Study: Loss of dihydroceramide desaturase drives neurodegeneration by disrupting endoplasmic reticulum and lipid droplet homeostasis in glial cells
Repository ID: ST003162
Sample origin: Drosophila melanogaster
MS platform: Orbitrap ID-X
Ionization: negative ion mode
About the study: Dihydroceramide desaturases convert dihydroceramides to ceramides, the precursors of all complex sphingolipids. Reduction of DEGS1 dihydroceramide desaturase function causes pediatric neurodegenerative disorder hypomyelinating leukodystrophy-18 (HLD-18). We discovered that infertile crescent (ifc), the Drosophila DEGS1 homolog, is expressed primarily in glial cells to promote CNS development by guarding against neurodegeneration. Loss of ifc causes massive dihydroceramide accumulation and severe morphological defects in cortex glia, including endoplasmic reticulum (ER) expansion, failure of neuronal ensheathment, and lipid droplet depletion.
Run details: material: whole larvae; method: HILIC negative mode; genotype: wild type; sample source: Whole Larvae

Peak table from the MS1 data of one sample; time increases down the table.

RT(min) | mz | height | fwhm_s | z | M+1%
12.40 | 440.861 | 2.3e4 | 2 | - | -
12.40 | 371.846 | 2.2e4 | 7 | 1 | 28
12.40 | 644.740 | 1.7e4 | 3 | - | -
12.40 | 156.991 | 1.2e4 | 14 | - | -
12.40 | 554.812 | 1.2e4 | 3 | - | -
12.42 | 95.986 | 4.0e4 | 6 | - | -
12.42 | 488.784 | 2.5e4 | 9 | - | -
12.42 | 379.833 | 1.3e4 | 6 | - | -
12.42 | 448.791 | 4.8e4 | 7 | 1 | 12
12.42 | 269.901 | 1.8e4 | 10 | - | -
12.43 | 180.952 | 1.8e5 | 4 | - | -
12.43 | 206.911 | 5.7e4 | 12 | - | -
12.43 | 488.781 | 2.9e4 | 8 | - | -
12.43 | 594.748 | 1.4e4 | 7 | - | -
12.43 | 166.936 | 1.3e4 | 15 | - | -
12.44 | 382.817 | 8.3e4 | 9 | - | -
12.44 | 88.040 | 7.0e4 | 2 | - | -
12.44 | 158.970 | 5.9e4 | 16 | - | -
12.44 | 554.755 | 2.8e4 | 4 | - | -
12.44 | 304.869 | 2.6e4 | 9 | - | -
12.44 | 368.841 | 1.7e4 | 8 | - | -
12.44 | 82.030 | 1.7e4 | 26 | - | -
12.44 | 163.937 | 1.5e4 | 12 | - | -
12.45 | 448.789 | 7.5e4 | 8 | 1 | 8
12.45 | 302.890 | 7.5e4 | 12 | - | -
12.45 | 118.958 | 7.4e4 | 6 | - | -
12.45 | 342.882 | 4.8e4 | 11 | 1 | 8
12.45 | 384.815 | 1.9e4 | 7 | - | -
12.45 | 570.724 | 1.8e4 | 6 | - | -
12.45 | 274.887 | 1.6e4 | 15 | - | -
12.45 | 464.822 | 1.3e4 | 7 | - | -
12.46 | 91.022 | 1.2e5 | 3 | - | -
12.46 | 95.986 | 5.3e4 | 3 | - | -
12.46 | 358.856 | 2.4e4 | 10 | - | -
12.46 | 570.729 | 1.8e4 | 9 | - | -
12.46 | 440.802 | 1.7e4 | 10 | 1 | 27
12.46 | 504.755 | 1.4e4 | 7 | - | -
12.46 | 179.968 | 1.4e4 | 12 | - | -
12.47 | 180.952 | 1.7e5 | 15 | 1 | 3
12.47 | 118.958 | 7.7e4 | 2 | - | -
12.47 | 440.804 | 1.8e4 | 6 | - | -
12.48 | 162.947 | 4.6e4 | 17 | - | -
12.49 | 161.953 | 1.4e4 | 16 | - | -
12.49 | 504.758 | 1.3e4 | 4 | - | -
12.50 | 342.825 | 1.3e5 | 11 | 1 | 3
12.50 | 194.908 | 9.8e4 | 13 | - | -
12.50 | 114.980 | 8.3e4 | 6 | - | -
12.50 | 154.915 | 5.8e4 | 6 | - | -
12.50 | 278.852 | 2.8e4 | 12 | - | -
12.50 | 236.919 | 2.6e4 | 14 | - | -
12.50 | 196.906 | 1.3e4 | 13 | - | -
12.50 | 464.822 | 1.2e4 | 3 | - | -
12.51 | 72.970 | 1.3e5 | 17 | - | -
12.51 | 118.958 | 8.7e4 | 4 | - | -
12.51 | 95.986 | 4.5e4 | 2 | - | -
12.51 | 91.022 | 1.2e5 | 2 | - | -
12.51 | 398.792 | 3.7e4 | 9 | - | -
12.51 | 141.021 | 1.7e4 | 7 | - | -
12.51 | 480.737 | 1.3e4 | 12 | - | -
12.51 | 139.976 | 1.2e4 | 16 | - | -
12.52 | 198.905 | 1.9e5 | 13 | 1 | 2
12.52 | 276.854 | 1.7e5 | 11 | 1 | 2
12.52 | 95.986 | 5.6e4 | 6 | - | -
12.52 | 358.799 | 4.7e4 | 8 | - | -
12.52 | 196.926 | 3.5e4 | 13 | - | -
12.52 | 464.764 | 3.4e4 | 10 | - | -
12.52 | 318.864 | 2.7e4 | 12 | - | -
12.52 | 320.843 | 2.6e4 | 10 | - | -
12.52 | 157.052 | 1.5e4 | 32 | - | -
12.52 | 336.817 | 1.3e4 | 8 | - | -
12.52 | 360.797 | 1.3e4 | 7 | - | -
12.52 | 414.766 | 1.3e4 | 9 | - | -
12.55 | 83.025 | 3.5e4 | 5 | - | -
12.56 | 178.934 | 1.2e5 | 7 | - | -
12.56 | 114.980 | 7.0e4 | 6 | - | -
12.56 | 238.859 | 4.8e4 | 11 | - | -
12.56 | 141.021 | 1.9e4 | 3 | - | -
12.56 | 432.817 | 1.2e4 | 4 | - | -
12.56 | 98.025 | 2.9e4 | 12 | - | -
12.56 | 292.828 | 2.3e4 | 9 | - | -
12.56 | 448.791 | 1.8e4 | 4 | - | -
12.56 | 480.739 | 1.3e4 | 9 | - | -
12.57 | 88.040 | 7.6e4 | 9 | - | -
12.58 | 117.963 | 1.2e4 | 17 | - | -
12.59 | 86.975 | 1.2e4 | 74 | - | -
12.60 | 88.040 | 6.7e4 | 2 | - | -
12.61 | 95.986 | 2.3e4 | 3 | - | -
12.62 | 156.946 | 1.1e5 | 14 | - | -
12.63 | 212.913 | 5.3e4 | 20 | - | -
12.63 | 112.052 | 4.7e4 | 23 | - | -
12.64 | 141.021 | 1.7e4 | 4 | - | -
12.68 | 114.980 | 4.1e4 | 7 | - | -
12.69 | 94.981 | 1.5e5 | 2 | - | -
12.71 | 91.022 | 8.9e4 | 6 | - | -
12.72 | 118.958 | 3.2e4 | 10 | - | -
12.74 | 156.946 | 1.3e5 | 4 | - | -
12.76 | 100.986 | 1.8e5 | 13 | - | -
12.76 | 93.001 | 3.1e4 | 7 | - | -
12.76 | 97.041 | 3.0e4 | 2 | - | -
12.79 | 130.087 | 4.4e4 | 9 | - | -
12.79 | 141.021 | 1.9e4 | 5 | 1 | 9
12.79 | 112.986 | 1.6e4 | 10 | - | -
12.80 | 91.030 | 2.4e4 | 8 | - | -
12.81 | 156.946 | 1.5e5 | 4 | - | -
12.83 | 94.981 | 1.9e5 | 13 | - | -
12.83 | 93.009 | 1.9e5 | 13 | - | -
12.84 | 128.035 | 8.9e4 | 30 | - | -
12.84 | 196.939 | 6.3e4 | 6 | - | -
12.84 | 93.001 | 3.6e4 | 6 | - | -
12.85 | 91.022 | 1.2e5 | 12 | - | -
12.85 | 130.087 | 4.3e4 | 7 | - | -
12.85 | 91.030 | 2.5e4 | 4 | - | -
12.86 | 114.056 | 3.2e4 | 4 | - | -
12.87 | 116.960 | 1.9e5 | 5 | - | -
12.90 | 100.986 | 1.6e5 | 4 | - | -
12.90 | 116.960 | 1.6e5 | 3 | - | -
12.90 | 99.020 | 6.6e4 | 3 | - | -
12.90 | 112.986 | 1.6e4 | 4 | - | -
12.92 | 196.939 | 5.9e4 | 10 | - | -
12.92 | 119.025 | 2.0e4 | 9 | - | -
12.93 | 156.946 | 1.6e5 | 7 | - | -
12.94 | 91.022 | 1.3e5 | 5 | - | -
12.94 | 91.030 | 2.7e4 | 5 | - | -
12.94 | 116.072 | 1.8e4 | 12 | - | -
12.95 | 100.986 | 1.4e5 | 10 | - | -
12.95 | 90.010 | 2.3e4 | 18 | - | -
12.96 | 93.009 | 2.0e5 | 11 | - | -
12.96 | 130.087 | 4.3e4 | 3 | - | -
12.96 | 119.025 | 2.3e4 | 4 | - | -
12.97 | 116.960 | 1.4e5 | 3 | - | -
12.98 | 141.021 | 1.9e4 | 9 | - | -
13.02 | 160.949 | 6.2e4 | 8 | - | -
13.03 | 72.970 | 1.7e4 | 11 | - | -
13.05 | 196.939 | 4.8e4 | 7 | - | -
13.05 | 87.009 | 1.3e4 | 4 | - | -
13.08 | 156.946 | 1.8e5 | 6 | - | -
13.08 | 91.022 | 1.4e5 | 4 | - | -
13.08 | 98.025 | 3.7e4 | 14 | - | -
13.08 | 91.030 | 3.2e4 | 6 | - | -
13.08 | 113.036 | 2.2e4 | 10 | - | -
13.08 | 141.021 | 1.9e4 | 7 | - | -
13.09 | 112.052 | 4.9e4 | 31 | - | -
13.09 | 82.030 | 1.8e4 | 34 | - | -
13.10 | 100.986 | 8.4e4 | 3 | - | -
13.10 | 116.072 | 1.9e4 | 4 | - | -
13.11 | 97.041 | 3.3e4 | 4 | - | -
13.12 | 93.010 | 1.9e5 | 4 | - | -
13.14 | 91.030 | 2.7e4 | 3 | - | -
13.14 | 87.009 | 1.3e4 | 17 | - | -
13.15 | 141.021 | 2.0e4 | 8 | - | -
13.16 | 98.025 | 3.1e4 | 3 | - | -
13.16 | 157.052 | 1.7e4 | 4 | - | -
13.18 | 178.051 | 9.1e4 | 10 | - | -
13.18 | 97.041 | 3.4e4 | 3 | - | -
13.18 | 94.993 | 3.2e4 | 27 | - | -
13.20 | 93.010 | 1.7e5 | 4 | - | -
13.21 | 196.939 | 4.2e4 | 10 | - | -
13.21 | 90.010 | 2.4e4 | 49 | - | -
13.21 | 162.960 | 1.5e4 | 3 | - | -
13.22 | 91.030 | 2.8e4 | 5 | - | -
13.22 | 101.024 | 1.6e4 | 6 | - | -
13.23 | 119.025 | 2.3e4 | 11 | - | -
13.24 | 94.981 | 2.0e5 | 3 | - | -
13.24 | 93.010 | 1.8e5 | 3 | - | -
13.24 | 116.960 | 5.1e4 | 3 | - | -
13.26 | 76.970 | 1.4e4 | 39 | - | -
13.29 | 128.035 | 9.6e4 | 24 | - | -
13.29 | 91.030 | 2.6e4 | 3 | - | -
13.30 | 91.022 | 1.4e5 | 13 | - | -
13.31 | 116.960 | 3.6e4 | 4 | - | -
13.32 | 134.047 | 2.1e4 | 108 | - | -
13.33 | 94.993 | 3.8e4 | 8 | - | -
13.33 | 148.040 | 1.8e4 | 103 | - | -
13.34 | 91.022 | 1.4e5 | 4 | - | -
13.34 | 196.939 | 4.0e4 | 8 | - | -
13.34 | 135.045 | 3.2e4 | 50 | - | -
13.35 | 178.051 | 9.4e4 | 6 | - | -
13.35 | 112.052 | 5.0e4 | 3 | - | -
13.35 | 130.087 | 4.8e4 | 27 | - | -
13.36 | 93.009 | 1.9e5 | 8 | - | -
13.36 | 113.036 | 2.2e4 | 5 | - | -
13.36 | 118.051 | 1.3e4 | 69 | - | -
13.38 | 114.056 | 3.8e4 | 64 | - | -
13.39 | 91.022 | 1.3e5 | 2 | - | -
13.40 | 95.980 | 1.2e4 | 30 | - | -
13.44 | 91.022 | 1.5e5 | 4 | 1 | 7
13.44 | 112.052 | 5.0e4 | 7 | - | -
13.44 | 130.087 | 4.8e4 | 9 | - | -
13.44 | 123.902 | 1.8e4 | 24 | - | -
13.44 | 141.021 | 1.8e4 | 10 | - | -
13.44 | 157.052 | 1.6e4 | 3 | - | -
13.45 | 87.009 | 1.6e4 | 16 | - | -
13.47 | 88.040 | 8.4e4 | 3 | 1 | 4
13.48 | 116.035 | 1.3e4 | 51 | - | -
13.49 | 119.025 | 2.2e4 | 10 | - | -
13.49 | 112.986 | 2.0e4 | 36 | - | -
13.50 | 196.939 | 4.2e4 | 5 | - | -
13.50 | 157.052 | 1.8e4 | 5 | - | -
13.51 | 93.009 | 1.9e5 | 8 | - | -
13.51 | 112.052 | 4.5e4 | 4 | - | -
13.53 | 91.030 | 3.0e4 | 16 | - | -
13.53 | 113.036 | 2.4e4 | 4 | - | -
13.54 | 103.040 | 2.6e4 | 30 | - | -
13.57 | 128.035 | 8.6e4 | 4 | - | -
13.59 | 93.009 | 1.9e5 | 6 | - | -
13.59 | 91.022 | 1.4e5 | 8 | - | -
13.59 | 178.051 | 9.3e4 | 10 | - | -
13.59 | 141.021 | 2.1e4 | 18 | - | -
13.59 | 82.030 | 2.0e4 | 5 | - | -
13.59 | 123.902 | 1.7e4 | 9 | - | -
13.63 | 130.087 | 4.8e4 | 12 | - | -
13.64 | 91.022 | 1.4e5 | 15 | - | -
13.65 | 74.025 | 3.0e4 | 59 | 1 | 3
13.65 | 121.041 | 1.8e4 | 9 | - | -
13.65 | 101.024 | 1.8e4 | 16 | - | -
13.65 | 123.902 | 1.7e4 | 7 | - | -
13.65 | 87.009 | 1.5e4 | 3 | - | -
13.66 | 94.993 | 4.2e4 | 4 | - | -
13.66 | 100.986 | 3.4e4 | 4 | - | -
13.66 | 119.025 | 2.2e4 | 6 | - | -
13.66 | 157.052 | 1.7e4 | 3 | - | -
13.67 | 93.009 | 1.9e5 | 6 | - | -
13.67 | 113.036 | 2.4e4 | 10 | - | -
13.68 | 91.030 | 2.8e4 | 9 | - | -
13.68 | 76.970 | 1.4e4 | 10 | - | -
13.70 | 157.052 | 1.6e4 | 7 | - | -
13.71 | 87.009 | 1.4e4 | 6 | - | -
13.72 | 112.052 | 4.9e4 | 2 | - | -
13.72 | 98.025 | 4.1e4 | 5 | - | -
13.72 | 135.045 | 3.1e4 | 4 | - | -
13.72 | 113.036 | 2.2e4 | 4 | - | -
13.73 | 93.009 | 1.9e5 | 7 | 1 | 4
13.75 | 88.041 | 8.7e4 | 5 | - | -
13.75 | 114.020 | 1.2e4 | 68 | - | -
13.76 | 123.902 | 1.6e4 | 9 | - | -
13.78 | 93.020 | 1.3e4 | 4 | - | -
13.80 | 94.993 | 4.8e4 | 3 | - | -
13.80 | 196.939 | 4.1e4 | 5 | - | -
13.80 | 113.036 | 2.3e4 | 5 | - | -
13.80 | 90.010 | 2.1e4 | 5 | - | -
13.81 | 91.030 | 2.8e4 | 5 | - | -
13.82 | 112.052 | 5.2e4 | 7 | - | -
13.84 | 119.025 | 2.0e4 | 4 | - | -
13.87 | 91.022 | 1.4e5 | 4 | - | -
13.87 | 82.030 | 2.0e4 | 8 | - | -
13.87 | 116.035 | 1.6e4 | 23 | - | -
13.88 | 103.040 | 2.8e4 | 13 | - | -
13.89 | 93.009 | 1.7e5 | 11 | - | -
13.89 | 76.970 | 1.4e4 | 44 | - | -
13.90 | 121.041 | 1.8e4 | 46 | - | -
13.90 | 141.021 | 1.3e4 | 8 | - | -
13.91 | 128.035 | 1.0e5 | 18 | - | -
13.91 | 178.051 | 9.4e4 | 22 | - | -
13.91 | 196.939 | 4.3e4 | 8 | - | -
13.92 | 94.993 | 5.4e4 | 4 | - | -
13.93 | 114.056 | 3.5e4 | 4 | - | -
13.94 | 113.036 | 2.4e4 | 7 | - | -
13.94 | 96.960 | 1.7e4 | 17 | - | -
13.95 | 88.040 | 9.2e4 | 20 | - | -
13.95 | 97.041 | 3.7e4 | 4 | - | -
13.95 | 91.030 | 2.8e4 | 7 | - | -
13.95 | 157.052 | 1.5e4 | 7 | - | -
13.96 | 91.022 | 1.4e5 | 7 | - | -
13.96 | 135.045 | 3.2e4 | 12 | - | -
13.96 | 119.025 | 2.0e4 | 10 | - | -
13.96 | 90.010 | 1.7e4 | 11 | - | -
13.98 | 93.009 | 1.6e5 | 2 | - | -
13.98 | 91.022 | 1.3e5 | 4 | - | -
14.04 | 82.030 | 2.0e4 | 11 | - | -
14.06 | 93.009 | 1.6e5 | 6 | - | -
14.06 | 216.925 | 4.7e4 | 52 | - | -
14.06 | 113.036 | 2.4e4 | 4 | - | -
14.06 | 90.971 | 1.4e4 | 33 | - | -
14.10 | 94.981 | 2.0e5 | 6 | - | -
14.10 | 103.040 | 2.7e4 | 7 | - | -
14.10 | 134.047 | 2.1e4 | 62 | - | -
14.11 | 91.022 | 1.4e5 | 7 | 1 | 7
14.11 | 113.036 | 2.4e4 | 4 | - | -
14.11 | 82.030 | 1.9e4 | 5 | - | -
14.14 | 135.045 | 3.2e4 | 13 | - | -
14.15 | 178.051 | 9.1e4 | 3 | - | -
14.15 | 196.939 | 4.0e4 | 11 | - | -
14.16 | 93.009 | 1.6e5 | 5 | - | -
14.16 | 91.030 | 2.5e4 | 8 | - | -
14.16 | 113.036 | 2.2e4 | 5 | - | -
14.17 | 87.009 | 1.7e4 | 25 | 1 | 4
14.19 | 82.030 | 1.9e4 | 4 | 1 | 7
14.22 | 178.051 | 9.1e4 | 8 | - | -
14.22 | 116.072 | 2.0e4 | 33 | - | -
14.23 | 91.030 | 2.5e4 | 5 | - | -
14.23 | 90.010 | 1.3e4 | 5 | - | -
14.24 | 128.035 | 9.4e4 | 6 | - | -
14.24 | 112.052 | 4.5e4 | 6 | - | -
14.24 | 135.045 | 3.2e4 | 4 | - | -
14.24 | 103.040 | 2.6e4 | 9 | - | -
14.25 | 93.009 | 1.6e5 | 4 | - | -
14.26 | 91.022 | 1.4e5 | 5 | - | -
14.27 | 113.036 | 2.4e4 | 11 | - | -
14.28 | 93.009 | 1.6e5 | 4 | - | -
14.29 | 82.030 | 2.0e4 | 6 | - | -
14.31 | 91.022 | 1.4e5 | 3 | - | -
14.32 | 91.030 | 2.3e4 | 3 | - | -
14.32 | 119.025 | 2.0e4 | 20 | - | -
14.32 | 90.010 | 1.3e4 | 6 | - | -
14.33 | 93.009 | 1.7e5 | 8 | - | -
14.33 | 178.051 | 9.4e4 | 6 | - | -
14.33 | 112.052 | 5.0e4 | 13 | - | -
14.33 | 196.939 | 3.9e4 | 13 | - | -
14.34 | 135.045 | 3.2e4 | 4 | - | -
14.34 | 103.040 | 2.7e4 | 11 | - | -
14.35 | 74.025 | 3.0e4 | 4 | - | -
14.40 | 91.022 | 1.5e5 | 8 | - | -
14.40 | 178.051 | 9.0e4 | 4 | - | -
14.40 | 91.030 | 2.4e4 | 5 | - | -
14.40 | 82.030 | 2.0e4 | 8 | - | -
14.42 | 74.025 | 3.0e4 | 4 | 1 | 3
14.45 | 88.041 | 8.3e4 | 6 | - | -
14.46 | 74.025 | 2.8e4 | 3 | - | -
14.46 | 82.030 | 2.0e4 | 3 | - | -
14.46 | 90.010 | 1.2e4 | 3 | - | -
14.48 | 93.009 | 1.9e5 | 9 | - | -
14.48 | 119.025 | 2.0e4 | 6 | - | -
14.49 | 91.022 | 1.5e5 | 6 | - | -
14.49 | 74.025 | 3.0e4 | 10 | - | -
14.50 | 93.010 | 1.7e5 | 3 | - | -
14.50 | 82.030 | 2.1e4 | 7 | - | -
14.51 | 114.056 | 3.4e4 | 4 | - | -
14.52 | 112.052 | 4.9e4 | 10 | - | -
14.52 | 135.045 | 3.5e4 | 13 | - | -
14.53 | 94.981 | 2.0e5 | 11 | - | -
14.53 | 91.022 | 1.5e5 | 4 | - | -
14.53 | 103.040 | 2.6e4 | 4 | - | -
14.54 | 87.009 | 1.6e4 | 3 | - | -
14.55 | 99.020 | 7.1e4 | 3 | - | -
14.58 | 119.025 | 2.1e4 | 3 | - | -
14.59 | 91.022 | 1.5e5 | 3 | - | -
14.60 | 128.035 | 9.7e4 | 20 | - | -
14.60 | 113.036 | 2.4e4 | 13 | - | -
14.61 | 94.981 | 2.0e5 | 5 | - | -
14.61 | 196.939 | 3.4e4 | 14 | - | -
14.61 | 91.030 | 2.8e4 | 17 | - | -
14.63 | 135.045 | 3.4e4 | 4 | - | -
14.65 | 95.025 | 1.3e4 | 23 | - | -
14.66 | 112.052 | 4.7e4 | 4 | - | -
14.66 | 116.072 | 1.8e4 | 23 | - | -
14.67 | 121.041 | 1.8e4 | 10 | - | -
14.68 | 94.981 | 1.9e5 | 3 | - | -
14.68 | 91.022 | 1.5e5 | 3 | - | -
14.68 | 123.902 | 1.5e4 | 51 | - | -
14.69 | 74.025 | 3.1e4 | 7 | - | -
14.70 | 91.022 | 1.5e5 | 4 | - | -
14.70 | 103.040 | 2.7e4 | 12 | - | -
14.71 | 93.009 | 2.0e5 | 3 | - | -
14.71 | 157.052 | 1.5e4 | 4 | - | -
14.72 | 82.030 | 2.3e4 | 11 | - | -
14.72 | 90.010 | 1.9e4 | 16 | - | -
14.74 | 99.020 | 6.8e4 | 3 | - | -
14.76 | 91.030 | 2.7e4 | 4 | 1 | 3
14.77 | 82.030 | 1.8e4 | 3 | - | -
14.77 | 141.021 | 1.8e4 | 21 | - | -
14.78 | 91.022 | 1.5e5 | 3 | - | -
14.80 | 196.939 | 3.3e4 | 3 | - | -
14.80 | 103.040 | 2.8e4 | 4 | - | -
14.81 | 82.030 | 2.0e4 | 4 | - | -
14.82 | 157.052 | 1.7e4 | 8 | - | -
14.84 | 119.025 | 2.0e4 | 4 | - | -
14.84 | 95.980 | 1.2e4 | 87 | - | -
14.85 | 82.030 | 2.1e4 | 3 | - | -
14.85 | 87.009 | 1.7e4 | 16 | - | -
14.87 | 178.051 | 8.8e4 | 3 | - | -
14.88 | 135.045 | 3.4e4 | 16 | - | -
14.88 | 91.030 | 2.8e4 | 8 | - | -
14.88 | 90.010 | 2.5e4 | 44 | - | -
14.89 | 94.981 | 2.0e5 | 4 | - | -
14.89 | 91.022 | 1.5e5 | 11 | - | -
14.90 | 178.051 | 9.1e4 | 4 | - | -
14.90 | 196.939 | 3.5e4 | 10 | - | -
14.90 | 119.025 | 2.4e4 | 10 | - | -
14.90 | 116.072 | 1.7e4 | 36 | - | -
14.90 | 116.035 | 1.5e4 | 56 | - | -
14.91 | 128.035 | 9.5e4 | 18 | - | -
14.91 | 112.052 | 4.9e4 | 21 | - | -
14.91 | 74.025 | 3.0e4 | 6 | - | -
14.91 | 157.052 | 1.8e4 | 4 | - | -
14.92 | 82.030 | 2.4e4 | 4 | - | -
14.93 | 98.025 | 3.8e4 | 4 | - | -
14.97 | 103.040 | 2.8e4 | 13 | - | -
14.97 | 76.970 | 1.4e4 | 6 | - | -
14.98 | 91.030 | 3.1e4 | 4 | - | -
14.98 | 101.024 | 2.0e4 | 49 | - | -
14.99 | 91.022 | 1.4e5 | 3 | - | -
15.00 | 178.051 | 8.8e4 | 4 | - | -
15.00 | 119.025 | 2.3e4 | 3 | - | -
15.01 | 91.030 | 2.6e4 | 4 | - | -
15.02 | 113.036 | 2.6e4 | 15 | - | -
15.04 | 87.009 | 1.8e4 | 21 | - | -
15.04 | 114.936 | 1.2e4 | 10 | - | -
15.05 | 141.021 | 2.0e4 | 12 | - | -
15.06 | 112.052 | 4.7e4 | 8 | - | -
15.07 | 82.030 | 2.2e4 | 8 | - | -
